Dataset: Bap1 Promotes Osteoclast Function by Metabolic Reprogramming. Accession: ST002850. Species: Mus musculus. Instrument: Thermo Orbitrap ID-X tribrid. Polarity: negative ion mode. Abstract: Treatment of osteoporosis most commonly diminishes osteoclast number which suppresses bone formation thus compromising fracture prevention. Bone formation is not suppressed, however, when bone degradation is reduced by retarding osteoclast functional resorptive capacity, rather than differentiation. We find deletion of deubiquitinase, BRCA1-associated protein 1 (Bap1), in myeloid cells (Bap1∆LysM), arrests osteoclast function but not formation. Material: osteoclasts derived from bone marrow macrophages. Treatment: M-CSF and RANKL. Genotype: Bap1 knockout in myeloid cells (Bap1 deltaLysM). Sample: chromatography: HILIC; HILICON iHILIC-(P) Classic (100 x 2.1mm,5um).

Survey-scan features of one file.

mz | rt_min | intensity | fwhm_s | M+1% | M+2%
308.072 | 6.98 | 1.9e3 | 26 | - | -
297.956 | 6.98 | 1.6e3 | 17 | - | -
126.003 | 6.98 | 1.4e3 | 26 | - | -
144.020 | 6.98 | 1.4e3 | 73 | - | -
346.056 | 7.01 | 1.0e4 | 17 | - | -
96.977 | 7.01 | 8.1e3 | 9 | - | -
236.988 | 7.01 | 6.2e3 | 17 | - | -
188.056 | 7.01 | 4.6e3 | 11 | - | -
259.013 | 7.01 | 3.6e3 | 11 | - | -
110.985 | 7.01 | 3.1e3 | 21 | - | -
222.044 | 7.01 | 2.4e3 | 9 | - | -
179.997 | 7.01 | 2.2e3 | 11 | - | -
698.127 | 7.01 | 2.0e3 | 9 | - | -
167.058 | 7.01 | 1.8e3 | 39 | - | -
130.087 | 7.04 | 2.0e4 | 18 | - | -
87.009 | 7.04 | 1.2e4 | 18 | - | -
116.928 | 7.04 | 9.3e3 | 11 | - | -
223.987 | 7.04 | 5.7e3 | 13 | - | -
524.002 | 7.04 | 5.4e3 | 7 | - | -
212.507 | 7.04 | 4.5e3 | 9 | - | -
136.051 | 7.04 | 1.8e3 | 22 | - | -
117.056 | 7.04 | 1.6e3 | 67 | - | -
235.992 | 7.04 | 1.4e3 | 20 | - | -
251.041 | 7.07 | 3.2e4 | 9 | 8 | -
95.980 | 7.07 | 1.3e4 | 30 | - | -
362.051 | 7.07 | 5.8e3 | 9 | - | -
105.019 | 7.07 | 4.8e3 | 11 | - | -
321.040 | 7.07 | 4.4e3 | 13 | - | -
523.997 | 7.07 | 3.7e3 | 9 | - | -
448.005 | 7.07 | 3.5e3 | 11 | - | -
323.111 | 7.07 | 1.8e3 | 9 | - | -
113.055 | 7.07 | 1.4e3 | 49 | - | -
88.041 | 7.10 | 2.8e4 | 11 | - | -
121.041 | 7.10 | 1.8e4 | 11 | - | -
236.024 | 7.10 | 1.7e4 | 11 | - | -
144.975 | 7.10 | 1.2e4 | 36 | - | -
308.045 | 7.10 | 1.0e4 | 15 | - | -
480.566 | 7.10 | 8.4e3 | 9 | 31 | -
495.101 | 7.10 | 8.3e3 | 9 | - | -
746.278 | 7.10 | 4.9e3 | 8 | - | -
